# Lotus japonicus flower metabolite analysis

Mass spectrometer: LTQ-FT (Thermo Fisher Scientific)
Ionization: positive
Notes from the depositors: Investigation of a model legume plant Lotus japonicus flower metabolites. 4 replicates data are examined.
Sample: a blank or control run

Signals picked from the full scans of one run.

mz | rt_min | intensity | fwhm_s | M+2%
249.206 | 5.09 | 4.5e4 | 4 | -
207.159 | 5.09 | 4.9e3 | 4 | -
250.209 | 5.12 | 8.4e3 | 8 | -
224.185 | 5.12 | 5.6e3 | 5 | -
267.236 | 5.17 | 1.4e4 | 7 | -
252.217 | 5.19 | 2.7e4 | 8 | -
266.229 | 5.19 | 8.0e3 | 8 | -
208.190 | 5.22 | 4.4e3 | 7 | -
253.220 | 5.25 | 5.8e3 | 6 | -
224.186 | 5.27 | 1.1e4 | 9 | -
207.159 | 5.27 | 8.5e3 | 5 | -
249.206 | 5.28 | 6.2e4 | 7 | -
271.188 | 5.31 | 2.4e4 | 9 | -
249.206 | 5.33 | 6.3e4 | 4 | -
437.345 | 5.33 | 6.2e3 | 9 | -
208.191 | 5.33 | 6.0e3 | 13 | -
280.248 | 5.36 | 7.3e3 | 8 | -
252.217 | 5.38 | 5.0e4 | 12 | -
296.270 | 5.38 | 5.9e3 | 6 | -
253.220 | 5.41 | 7.5e3 | 8 | -
224.186 | 5.47 | 1.3e4 | 19 | -
267.236 | 5.54 | 2.0e4 | 39 | -
336.310 | 5.54 | 3.8e3 | 5 | -
207.159 | 5.55 | 8.9e3 | 4 | -
252.217 | 5.57 | 4.8e4 | 6 | -
322.295 | 5.58 | 2.5e4 | 26 | -
266.229 | 5.60 | 1.0e4 | 13 | -
252.217 | 5.61 | 4.9e4 | 5 | -
296.269 | 5.61 | 6.0e3 | 4 | -
249.206 | 5.66 | 5.9e4 | 4 | -
207.159 | 5.66 | 1.1e4 | 7 | -
208.191 | 5.66 | 5.6e3 | 11 | -
295.263 | 5.66 | 4.7e3 | 4 | -
253.220 | 5.67 | 5.3e4 | 3 | -
322.295 | 5.68 | 2.5e4 | 9 | -
280.248 | 5.68 | 9.9e3 | 22 | -
296.270 | 5.69 | 5.3e3 | 9 | -
224.186 | 5.71 | 1.3e4 | 6 | -
437.346 | 5.71 | 6.7e3 | 9 | -
336.311 | 5.71 | 5.3e3 | 8 | -
252.217 | 5.72 | 5.2e4 | 6 | -
253.220 | 5.74 | 3.3e4 | 3 | -
249.206 | 5.77 | 5.2e4 | 5 | -
437.345 | 5.77 | 8.0e3 | 6 | -
249.206 | 5.82 | 6.0e4 | 7 | -
253.219 | 5.83 | 3.4e4 | 3 | -
296.271 | 5.83 | 4.4e3 | 4 | -
392.287 | 5.83 | 3.2e3 | 5 | -
464.373 | 5.87 | 2.8e3 | 6 | -
253.220 | 5.90 | 7.1e3 | 9 | -
280.248 | 5.93 | 1.0e4 | 41 | -
249.206 | 5.93 | 5.2e4 | 3 | -
207.159 | 5.93 | 8.7e3 | 4 | -
324.207 | 5.94 | 2.2e4 | 4 | -
249.206 | 5.99 | 5.2e4 | 4 | -
224.185 | 5.99 | 1.1e4 | 5 | -
207.159 | 5.99 | 8.7e3 | 4 | -
267.236 | 6.01 | 1.8e4 | 9 | -
323.298 | 6.01 | 5.8e3 | 9 | -
296.268 | 6.02 | 1.8e4 | 3 | -
464.374 | 6.02 | 4.6e3 | 4 | -
250.209 | 6.06 | 6.5e3 | 5 | -
252.217 | 6.07 | 5.0e4 | 6 | -
224.186 | 6.10 | 1.7e4 | 7 | -
207.159 | 6.10 | 1.1e4 | 5 | -
249.206 | 6.12 | 5.5e4 | 5 | -
392.288 | 6.13 | 5.6e3 | 5 | -
250.208 | 6.16 | 5.1e4 | 3 | -
224.186 | 6.20 | 1.3e4 | 4 | -
207.159 | 6.21 | 8.4e3 | 6 | -
464.373 | 6.21 | 5.0e3 | 7 | -
249.206 | 6.25 | 4.7e4 | 9 | -
296.271 | 6.25 | 4.8e3 | 8 | -
324.205 | 6.27 | 2.4e4 | 3 | -
207.159 | 6.29 | 1.0e4 | 12 | -
224.186 | 6.31 | 1.2e4 | 5 | -
392.287 | 6.32 | 4.4e3 | 8 | -
252.217 | 6.37 | 5.1e4 | 9 | -
323.299 | 6.37 | 4.5e3 | 8 | -
249.206 | 6.39 | 5.0e4 | 4 | -
224.186 | 6.40 | 1.4e4 | 5 | -
271.188 | 6.42 | 9.7e3 | 9 | -
252.217 | 6.44 | 4.5e4 | 3 | -
249.206 | 6.44 | 4.3e4 | 3 | -
267.236 | 6.45 | 1.7e4 | 9 | -
378.358 | 6.45 | 1.1e4 | 145 | -
280.248 | 6.50 | 9.5e3 | 7 | -
392.288 | 6.51 | 6.6e3 | 11 | -
336.311 | 6.53 | 6.2e3 | 30 | -
464.373 | 6.53 | 3.9e3 | 8 | -
252.217 | 6.58 | 4.8e4 | 12 | -
207.159 | 6.59 | 1.0e4 | 11 | -
253.221 | 6.62 | 2.5e4 | 3 | -
296.270 | 6.64 | 3.8e3 | 6 | -
224.186 | 6.67 | 1.4e4 | 5 | -
250.208 | 6.70 | 4.5e4 | 3 | -
464.373 | 6.71 | 5.7e3 | 14 | -
392.287 | 6.72 | 4.4e3 | 5 | -
249.206 | 6.74 | 4.5e4 | 13 | -
322.295 | 6.74 | 2.8e4 | 66 | -
